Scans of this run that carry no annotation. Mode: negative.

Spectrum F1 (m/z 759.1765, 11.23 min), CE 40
ms2 <- data.frame(m_z = c(710.260, 710.139, 641.901, 575.884, 385.816, 301.005, 279.237, 255.237, 152.997, 112.986, 78.958, 72.959, 55.907, 54.003),
  i = c(24, 36, 17, 18, 17, 100, 18, 66, 46, 58, 44, 16, 13, 15))

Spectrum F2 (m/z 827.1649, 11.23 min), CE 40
ms2 <- data.frame(m_z = c(710.412, 344.659, 301.010, 300.968, 280.981, 280.241, 279.237, 237.906, 190.916, 112.986),
  i = c(38, 28, 100, 69, 29, 51, 40, 27, 30, 32))

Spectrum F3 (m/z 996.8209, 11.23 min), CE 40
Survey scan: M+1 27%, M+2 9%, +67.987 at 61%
ms2 <- data.frame(m_z = c(900.893, 301.010, 300.968, 112.986),
  i = c(35, 100, 80, 31))

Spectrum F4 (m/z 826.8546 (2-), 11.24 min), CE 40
ms2 <- data.frame(m_z = c(935.863, 766.547, 710.594, 525.204, 525.117, 351.249, 348.905, 301.006, 300.963, 283.262, 281.240, 280.236, 279.232, 253.005, 202.094, 160.333, 115.293),
  i = c(13, 33, 31, 16, 13, 17, 14, 70, 23, 15, 30, 43, 100, 13, 13, 12, 14))

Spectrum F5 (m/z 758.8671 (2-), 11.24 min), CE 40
ms2 <- data.frame(m_z = c(712.539, 710.934, 710.816, 671.466, 487.225, 429.146, 391.225, 351.247, 316.948, 316.907, 300.990, 283.264, 279.233, 255.233, 248.961, 159.120, 152.995, 119.486, 112.984, 110.974),
  i = c(32, 6, 5, 70, 9, 5, 14, 5, 7, 5, 30, 7, 29, 100, 6, 5, 43, 4, 20, 5))

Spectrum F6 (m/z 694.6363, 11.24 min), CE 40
ms2 <- data.frame(m_z = c(694.643, 551.806, 351.366, 349.354, 301.049, 300.987, 280.239, 279.236, 278.224, 242.889, 152.996, 78.958, 73.030),
  i = c(100, 15, 21, 14, 13, 43, 14, 26, 15, 13, 23, 31, 12))

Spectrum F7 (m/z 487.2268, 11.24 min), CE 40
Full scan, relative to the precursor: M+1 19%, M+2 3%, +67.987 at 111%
ms2 <- data.frame(m_z = c(419.244, 363.760, 351.252, 300.987, 283.264, 180.973, 112.985, 111.920, 107.925, 94.070, 81.052),
  i = c(3, 2, 100, 5, 78, 6, 95, 2, 2, 3, 2))

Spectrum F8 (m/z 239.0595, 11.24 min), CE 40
ms2 <- data.frame(m_z = c(239.063, 223.028, 222.993, 206.999, 149.010, 112.985, 102.956, 91.021, 74.990),
  i = c(2, 100, 3, 2, 3, 3, 41, 7, 6))

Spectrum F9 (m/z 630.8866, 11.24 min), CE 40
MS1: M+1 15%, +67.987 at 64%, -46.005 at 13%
ms2 <- data.frame(m_z = c(383.497, 300.994, 230.403, 177.470, 137.759, 112.978, 108.496, 106.049, 90.810, 67.459, 62.502, 52.168, 50.426),
  i = c(15, 100, 14, 13, 15, 12, 14, 12, 13, 13, 30, 13, 18))

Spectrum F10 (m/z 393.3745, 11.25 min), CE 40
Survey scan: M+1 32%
ms2 <- data.frame(m_z = c(393.374, 325.183, 301.008, 300.967, 204.106, 53.059),
  i = c(100, 4, 16, 7, 3, 3))

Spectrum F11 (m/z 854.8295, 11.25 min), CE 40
ms2 <- data.frame(m_z = c(598.070, 557.785, 396.134, 300.987, 175.939),
  i = c(28, 28, 31, 100, 32))

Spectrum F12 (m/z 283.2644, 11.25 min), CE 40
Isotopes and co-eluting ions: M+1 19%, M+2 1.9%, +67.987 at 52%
ms2 <- data.frame(m_z = c(283.264, 283.231, 283.215, 283.193),
  i = c(100, 4, 3, 1))

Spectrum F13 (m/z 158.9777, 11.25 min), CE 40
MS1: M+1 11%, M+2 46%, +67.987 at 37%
ms2 <- data.frame(m_z = c(158.977, 144.998, 130.983, 114.988, 102.988, 86.993, 70.998),
  i = c(7, 3, 100, 9, 31, 12, 6))

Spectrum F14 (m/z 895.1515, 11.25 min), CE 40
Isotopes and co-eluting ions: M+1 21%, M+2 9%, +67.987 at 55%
ms2 <- data.frame(m_z = c(300.998, 248.157, 225.406, 213.373, 213.348, 203.766, 197.498, 168.450, 164.406, 140.754, 78.580, 62.463),
  i = c(30, 7, 7, 100, 26, 6, 6, 6, 6, 6, 6, 11))

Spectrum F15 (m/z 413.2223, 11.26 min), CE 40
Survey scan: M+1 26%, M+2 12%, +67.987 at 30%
ms2 <- data.frame(m_z = c(413.222, 385.231, 383.213, 381.200, 301.007, 300.964, 283.267, 260.728, 195.961, 172.978, 160.977, 146.961, 118.965, 75.978, 62.004, 56.065),
  i = c(100, 5, 12, 7, 16, 7, 5, 2, 2, 4, 8, 6, 10, 2, 2, 2))

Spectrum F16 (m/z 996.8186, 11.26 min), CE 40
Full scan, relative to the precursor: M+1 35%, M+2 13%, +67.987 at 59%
ms2 <- data.frame(m_z = c(709.686, 709.560, 300.987, 139.647, 74.609),
  i = c(21, 16, 100, 14, 12))

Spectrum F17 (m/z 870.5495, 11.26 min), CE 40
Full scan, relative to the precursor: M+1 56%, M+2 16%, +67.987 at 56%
ms2 <- data.frame(m_z = c(709.624, 553.525, 537.151, 386.947, 301.036, 300.977, 221.845, 112.985),
  i = c(33, 25, 32, 27, 30, 100, 25, 38))

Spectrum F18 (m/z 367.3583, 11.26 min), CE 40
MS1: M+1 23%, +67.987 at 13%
ms2 <- data.frame(m_z = c(367.359, 301.021, 300.986, 277.946, 157.072),
  i = c(100, 2, 6, 2, 1))

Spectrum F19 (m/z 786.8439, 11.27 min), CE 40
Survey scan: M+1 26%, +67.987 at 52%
ms2 <- data.frame(m_z = c(709.691, 562.977, 301.011, 300.968, 159.110, 81.902),
  i = c(43, 27, 100, 82, 26, 22))

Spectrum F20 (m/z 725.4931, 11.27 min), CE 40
ms2 <- data.frame(m_z = c(637.856, 433.919, 351.257, 300.989, 283.268, 271.042, 248.964, 236.025, 214.051, 214.026, 180.974, 112.985),
  i = c(9, 9, 27, 37, 27, 7, 8, 7, 100, 20, 8, 32))

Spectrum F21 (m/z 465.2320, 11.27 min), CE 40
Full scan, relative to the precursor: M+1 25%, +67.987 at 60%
ms2 <- data.frame(m_z = c(397.245, 384.652, 369.250, 341.259, 300.981, 283.268, 214.075, 214.033, 214.003, 213.993, 213.962, 158.980, 130.984),
  i = c(100, 10, 48, 15, 17, 13, 18, 65, 15, 12, 8, 26, 30))

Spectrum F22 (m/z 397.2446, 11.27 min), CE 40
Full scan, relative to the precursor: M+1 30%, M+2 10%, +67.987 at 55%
ms2 <- data.frame(m_z = c(397.245, 369.250, 341.255, 339.244, 321.231, 301.016, 300.973, 283.264, 271.080, 199.015, 198.042, 197.156, 192.931, 176.849, 148.939, 146.924, 96.959, 90.933, 81.042, 60.061),
  i = c(100, 45, 36, 9, 3, 6, 14, 21, 3, 2, 3, 2, 7, 3, 3, 9, 3, 8, 3, 3))

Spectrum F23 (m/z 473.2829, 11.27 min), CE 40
ms2 <- data.frame(m_z = c(473.277, 457.257, 411.335, 311.020, 309.908, 300.985, 205.162, 132.979, 123.045, 62.014),
  i = c(100, 7, 8, 5, 6, 16, 18, 9, 7, 5))

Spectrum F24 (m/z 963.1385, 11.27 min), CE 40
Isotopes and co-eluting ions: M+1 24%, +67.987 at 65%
ms2 <- data.frame(m_z = c(710.399, 301.002, 300.961, 83.401, 77.550),
  i = c(35, 100, 29, 12, 12))

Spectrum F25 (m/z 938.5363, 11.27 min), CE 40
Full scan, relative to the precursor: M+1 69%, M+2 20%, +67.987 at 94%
ms2 <- data.frame(m_z = c(793.182, 300.977, 246.019, 201.876, 112.986),
  i = c(33, 100, 31, 32, 54))

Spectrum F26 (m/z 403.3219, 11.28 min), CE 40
ms2 <- data.frame(m_z = c(403.321, 375.334, 361.350, 300.993, 213.935, 213.909, 198.933, 130.943, 115.919, 100.933, 95.897, 71.096, 61.083),
  i = c(100, 9, 18, 31, 83, 37, 30, 74, 54, 24, 8, 7, 8))

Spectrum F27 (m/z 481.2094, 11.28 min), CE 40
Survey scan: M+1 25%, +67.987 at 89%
ms2 <- data.frame(m_z = c(413.222, 301.008, 213.968, 213.928, 213.888, 213.855, 174.958, 146.962, 135.819, 62.029),
  i = c(100, 23, 13, 56, 39, 12, 40, 29, 11, 10))

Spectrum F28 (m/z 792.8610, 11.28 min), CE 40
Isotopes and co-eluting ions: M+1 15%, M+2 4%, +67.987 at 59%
ms2 <- data.frame(m_z = c(523.324, 300.991, 220.057, 112.985),
  i = c(24, 34, 100, 30))

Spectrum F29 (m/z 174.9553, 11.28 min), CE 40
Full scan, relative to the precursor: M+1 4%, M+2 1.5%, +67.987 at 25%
ms2 <- data.frame(m_z = c(174.955, 160.976, 146.960, 118.965),
  i = c(16, 6, 100, 30))

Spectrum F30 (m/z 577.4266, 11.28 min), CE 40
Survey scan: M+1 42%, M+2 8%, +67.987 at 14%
ms2 <- data.frame(m_z = c(577.426, 562.401, 416.223, 365.351, 304.915, 301.021, 300.986, 213.825, 213.799, 177.019, 174.956, 160.016, 133.029, 105.034),
  i = c(100, 19, 2, 2, 3, 2, 7, 5, 23, 5, 3, 3, 29, 4))

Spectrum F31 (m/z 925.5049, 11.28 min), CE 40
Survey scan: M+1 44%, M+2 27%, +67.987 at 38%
ms2 <- data.frame(m_z = c(711.584, 444.327, 300.978, 286.795, 283.076, 76.082),
  i = c(35, 21, 100, 21, 24, 19))

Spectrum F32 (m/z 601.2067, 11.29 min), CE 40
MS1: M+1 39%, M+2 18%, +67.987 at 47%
ms2 <- data.frame(m_z = c(428.743, 300.995, 255.718, 176.924, 158.979),
  i = c(14, 100, 13, 14, 15))

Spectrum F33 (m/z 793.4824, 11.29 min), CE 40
ms2 <- data.frame(m_z = c(786.008, 710.661, 300.987, 112.985),
  i = c(14, 25, 100, 29))

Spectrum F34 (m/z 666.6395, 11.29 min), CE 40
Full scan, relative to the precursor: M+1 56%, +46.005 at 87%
ms2 <- data.frame(m_z = c(666.648, 300.999, 267.233, 170.132, 59.009),
  i = c(88, 100, 17, 16, 14))

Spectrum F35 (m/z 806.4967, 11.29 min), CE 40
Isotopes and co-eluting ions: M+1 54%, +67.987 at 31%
ms2 <- data.frame(m_z = c(710.959, 580.440, 433.249, 300.985, 279.235, 142.124, 96.117),
  i = c(29, 11, 11, 100, 24, 9, 11))

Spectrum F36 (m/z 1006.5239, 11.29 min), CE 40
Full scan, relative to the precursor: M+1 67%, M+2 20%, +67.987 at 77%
ms2 <- data.frame(m_z = c(710.978, 710.852, 301.018, 300.976, 123.865, 112.986, 81.883),
  i = c(17, 27, 23, 100, 13, 19, 12))

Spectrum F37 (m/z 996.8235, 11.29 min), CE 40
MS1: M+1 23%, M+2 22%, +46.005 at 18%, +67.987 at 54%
ms2 <- data.frame(m_z = c(711.645, 445.830, 432.239, 301.006, 300.963, 100.992),
  i = c(40, 14, 14, 100, 29, 12))

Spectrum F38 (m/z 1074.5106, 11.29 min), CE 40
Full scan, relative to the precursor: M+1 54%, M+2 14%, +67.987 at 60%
ms2 <- data.frame(m_z = c(849.994, 710.816, 524.095, 408.657, 301.012, 300.970, 112.985),
  i = c(29, 42, 27, 26, 57, 100, 48))

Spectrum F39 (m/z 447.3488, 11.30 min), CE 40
ms2 <- data.frame(m_z = c(447.344, 310.935, 301.002, 242.943, 225.010, 208.979, 174.955, 174.931, 151.077, 146.960, 118.966),
  i = c(18, 6, 9, 42, 2, 2, 100, 3, 3, 44, 4))

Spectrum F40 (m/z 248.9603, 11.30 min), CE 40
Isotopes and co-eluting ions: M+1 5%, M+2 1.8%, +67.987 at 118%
ms2 <- data.frame(m_z = c(180.972, 112.984),
  i = c(3, 100))

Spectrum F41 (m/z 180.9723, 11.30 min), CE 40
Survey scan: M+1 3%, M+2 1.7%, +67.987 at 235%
ms2 <- data.frame(m_z = c(149.009, 112.984),
  i = c(5, 100))

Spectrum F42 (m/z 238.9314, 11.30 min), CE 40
ms2 <- data.frame(m_z = c(223.028, 222.993, 206.999, 149.009, 112.986, 102.956, 91.021, 74.990),
  i = c(100, 3, 2, 3, 2, 26, 8, 6))

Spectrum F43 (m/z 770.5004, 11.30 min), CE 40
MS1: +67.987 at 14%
ms2 <- data.frame(m_z = c(735.283, 452.285, 300.981, 279.236, 85.875, 55.047),
  i = c(25, 22, 100, 54, 19, 22))

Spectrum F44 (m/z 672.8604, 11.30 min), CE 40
ms2 <- data.frame(m_z = c(488.553, 392.234, 391.230, 374.932, 301.009, 300.966, 256.240, 255.236, 215.138, 160.070, 152.997, 78.959),
  i = c(27, 30, 35, 26, 100, 45, 64, 58, 26, 25, 72, 70))

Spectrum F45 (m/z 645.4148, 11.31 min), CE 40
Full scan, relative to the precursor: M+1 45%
ms2 <- data.frame(m_z = c(577.428, 480.674, 301.012, 300.973, 214.008, 159.158, 133.029, 100.957),
  i = c(50, 8, 14, 14, 100, 7, 15, 7))

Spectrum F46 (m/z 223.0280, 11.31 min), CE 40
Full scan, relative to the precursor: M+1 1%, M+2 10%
ms2 <- data.frame(m_z = c(223.028, 206.997, 202.995, 150.990, 149.009, 93.000, 74.990),
  i = c(100, 4, 1, 1, 7, 2, 8))

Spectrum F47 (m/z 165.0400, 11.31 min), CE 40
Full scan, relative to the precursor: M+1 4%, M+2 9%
ms2 <- data.frame(m_z = c(165.040, 149.009, 136.931, 93.000, 91.021, 74.990),
  i = c(29, 100, 5, 2, 3, 7))

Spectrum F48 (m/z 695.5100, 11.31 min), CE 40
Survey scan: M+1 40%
ms2 <- data.frame(m_z = c(638.320, 433.240, 415.226, 300.982, 283.221, 279.233, 187.148, 152.995, 78.958, 75.916),
  i = c(6, 15, 35, 23, 6, 100, 6, 41, 56, 6))

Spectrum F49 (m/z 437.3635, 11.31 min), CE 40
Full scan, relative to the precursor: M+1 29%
ms2 <- data.frame(m_z = c(437.364, 429.492, 393.374, 369.339, 301.014, 300.979, 215.878, 215.852, 205.160, 174.958, 164.928, 152.995, 78.958, 67.960),
  i = c(100, 4, 70, 4, 6, 8, 11, 25, 3, 6, 11, 16, 8, 4))

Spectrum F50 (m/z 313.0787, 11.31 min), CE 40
ms2 <- data.frame(m_z = c(300.982, 264.989, 244.987, 218.912, 183.140, 176.961, 174.957, 152.949, 149.842, 148.966, 115.920, 93.001, 91.021, 74.990, 52.938),
  i = c(19, 4, 4, 3, 8, 4, 4, 3, 3, 3, 3, 8, 100, 19, 3))

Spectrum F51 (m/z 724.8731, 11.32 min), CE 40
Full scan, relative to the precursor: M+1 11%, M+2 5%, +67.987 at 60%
ms2 <- data.frame(m_z = c(316.949, 311.999, 301.007, 300.971, 248.961, 215.900, 158.088, 118.850, 112.986, 88.028, 87.106, 57.068),
  i = c(15, 12, 19, 20, 13, 100, 10, 9, 41, 9, 10, 8))

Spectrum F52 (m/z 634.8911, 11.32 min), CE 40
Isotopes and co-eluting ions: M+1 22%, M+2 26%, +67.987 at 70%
ms2 <- data.frame(m_z = c(300.980, 215.223, 94.950, 93.995),
  i = c(20, 100, 10, 8))

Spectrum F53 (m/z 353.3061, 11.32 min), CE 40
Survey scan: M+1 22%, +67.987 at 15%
ms2 <- data.frame(m_z = c(353.306, 335.297, 307.301, 300.995, 285.274, 216.943, 158.979, 148.960, 148.949, 124.041, 120.962, 120.954, 114.945, 109.843, 104.960, 96.960, 85.964, 62.907, 62.033),
  i = c(100, 3, 37, 12, 5, 10, 4, 11, 4, 2, 5, 3, 2, 2, 2, 2, 2, 2, 2))

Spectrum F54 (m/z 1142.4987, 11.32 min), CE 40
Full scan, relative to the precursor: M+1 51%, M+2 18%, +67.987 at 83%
ms2 <- data.frame(m_z = c(714.690, 710.138, 591.842, 578.490, 356.812, 301.018, 300.976, 284.335, 233.084, 149.931, 112.985),
  i = c(25, 40, 21, 21, 19, 28, 100, 22, 22, 24, 36))

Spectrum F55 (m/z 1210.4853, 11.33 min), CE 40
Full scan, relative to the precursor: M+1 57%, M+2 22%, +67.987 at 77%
ms2 <- data.frame(m_z = c(1038.728, 1017.869, 897.917, 847.101, 467.493, 460.993, 402.288, 301.162, 301.048, 300.988, 300.926, 300.875, 196.979, 112.984),
  i = c(26, 19, 20, 20, 22, 21, 21, 22, 33, 100, 24, 21, 20, 33))

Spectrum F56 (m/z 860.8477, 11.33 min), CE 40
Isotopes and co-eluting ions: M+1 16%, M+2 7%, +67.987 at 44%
ms2 <- data.frame(m_z = c(775.479, 748.913, 710.477, 710.362, 391.225, 300.999, 82.966),
  i = c(18, 22, 24, 24, 17, 100, 14))

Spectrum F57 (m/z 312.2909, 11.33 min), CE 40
ms2 <- data.frame(m_z = c(312.291, 301.005, 300.962, 175.959, 174.955, 147.965, 146.960),
  i = c(100, 33, 10, 33, 23, 8, 24))

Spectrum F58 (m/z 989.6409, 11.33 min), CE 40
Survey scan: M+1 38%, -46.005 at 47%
ms2 <- data.frame(m_z = c(742.812, 710.040, 709.923, 685.759, 634.731, 586.107, 571.513, 554.759, 344.818, 311.767, 301.919, 301.002, 300.961, 211.972, 184.138),
  i = c(16, 20, 16, 15, 15, 15, 15, 14, 16, 15, 16, 100, 26, 16, 14))

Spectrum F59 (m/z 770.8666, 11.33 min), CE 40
ms2 <- data.frame(m_z = c(300.994, 279.233, 214.554, 214.529, 111.310, 98.698, 71.368, 70.257, 63.369, 62.421),
  i = c(33, 40, 100, 22, 8, 8, 9, 8, 9, 17))

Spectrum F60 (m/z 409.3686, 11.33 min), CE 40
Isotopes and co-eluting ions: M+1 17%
ms2 <- data.frame(m_z = c(409.371, 375.682, 365.350, 363.363, 300.989, 276.915, 272.962, 242.784, 222.115, 158.979, 152.996, 130.984, 114.865, 78.958, 64.021),
  i = c(100, 6, 8, 28, 31, 5, 13, 6, 5, 12, 9, 6, 4, 6, 4))

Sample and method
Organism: Triticum aestivum
Instrument: Thermo Q Exactive HF-X Orbitrap
Run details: strain: Zhengmai 7698; material: grain; method: negative polarity, C18; extract: 80% methanol; sample source: wheat grains; cultivar: ZM7698
Title: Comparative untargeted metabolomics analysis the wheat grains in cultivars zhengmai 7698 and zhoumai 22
